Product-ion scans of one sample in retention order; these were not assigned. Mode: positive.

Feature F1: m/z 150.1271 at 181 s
108.909[0.030]
120.086[0.107]
121.094[0.050]
134.102[0.247]
134.948[0.062]
135.111[1.000]
136.113[0.108]

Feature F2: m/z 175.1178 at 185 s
98.908[0.063]
112.091[0.076]
116.073[0.091]
130.098[0.056]
131.102[0.060]
157.112[0.090]
158.091[0.206]
159.097[0.042]
175.119[1.000]

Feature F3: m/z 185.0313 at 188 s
98.982[0.529]
125.002[1.000]
153.977[0.431]
157.120[0.314]
169.114[0.392]
171.150[0.386]

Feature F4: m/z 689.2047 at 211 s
170.037[0.044]
244.084[0.101]
301.972[0.053]
335.103[0.060]
347.086[0.058]
349.897[0.050]
365.103[0.057]
434.826[0.054]
509.151[0.172]
510.160[0.053]
527.156[0.088]
554.733[0.054]
563.014[0.048]
689.208[1.000]

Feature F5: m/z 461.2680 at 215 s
129.069[0.091]
129.102[0.089]
130.089[0.169]
147.113[0.110]
171.078[0.170]
180.110[0.094]
188.100[0.163]
199.071[0.128]
216.102[0.101]
246.180[0.096]
344.027[0.092]
345.001[0.112]
348.075[0.102]
461.272[1.000]

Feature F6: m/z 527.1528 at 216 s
157.076[0.091]
185.039[0.140]
203.059[0.125]
226.090[0.085]
231.100[0.114]
254.172[0.089]
301.143[0.095]
347.097[0.114]
365.102[0.250]
366.021[0.085]
419.970[0.087]
436.280[0.091]
464.200[0.091]
527.158[1.000]

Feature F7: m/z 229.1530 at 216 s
110.071[0.088]
127.032[0.376]
127.091[0.095]
129.102[0.188]
130.093[0.230]
132.067[0.107]
142.086[0.203]
155.083[0.102]
156.075[0.116]
173.089[0.174]
186.108[0.420]
187.108[0.098]
196.066[0.109]
229.155[1.000]

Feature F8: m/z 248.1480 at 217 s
113.999[0.059]
116.069[0.074]
130.090[0.059]
131.046[0.054]
147.114[0.096]
148.050[0.077]
150.052[0.054]
175.125[0.105]
188.085[0.084]
189.072[0.185]
200.120[0.064]
225.958[0.055]
231.106[0.062]
248.148[1.000]

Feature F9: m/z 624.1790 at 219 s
118.087[0.117]
122.061[0.129]
171.060[0.150]
173.073[0.181]
175.098[0.204]
195.029[0.149]
325.104[0.129]
364.056[0.116]
454.052[0.120]
580.195[1.000]
580.260[0.158]
581.189[0.327]
582.204[0.273]
584.189[0.113]

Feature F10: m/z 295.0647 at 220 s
101.983[0.072]
152.024[0.083]
159.029[1.000]
160.032[0.118]
168.956[0.139]
198.968[0.073]
216.980[0.140]
217.069[0.169]
223.039[0.076]
224.996[0.181]
234.990[0.187]
243.009[0.110]
246.965[0.076]
252.983[0.079]

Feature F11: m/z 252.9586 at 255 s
174.989[0.077]
176.940[0.093]
198.931[0.319]
200.903[0.088]
200.952[0.090]
212.917[0.106]
214.920[0.142]
216.939[0.205]
221.925[0.094]
232.931[0.081]
234.951[1.000]
235.948[0.163]
236.949[0.092]
252.961[0.185]

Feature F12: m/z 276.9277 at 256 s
134.948[0.119]
180.947[0.212]
198.930[0.464]
198.959[0.165]
213.925[0.138]
216.943[0.514]
217.950[0.135]
232.918[0.106]
234.952[1.000]
235.957[0.229]
244.931[0.168]
252.963[0.185]
257.973[0.410]
259.964[0.131]

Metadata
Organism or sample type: Homo sapiens
Mass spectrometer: maXis
Study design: Metabolomics of human cystic fibrosis lung tissue samples analysed by mass spectrometry.
This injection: method: maXis instrument; material: lung tissue; clinical group: cystic fibrosis
Data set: CysticFibrosis LungTissue
Keywords: Cysticn Fibrosis, lung
MassIVE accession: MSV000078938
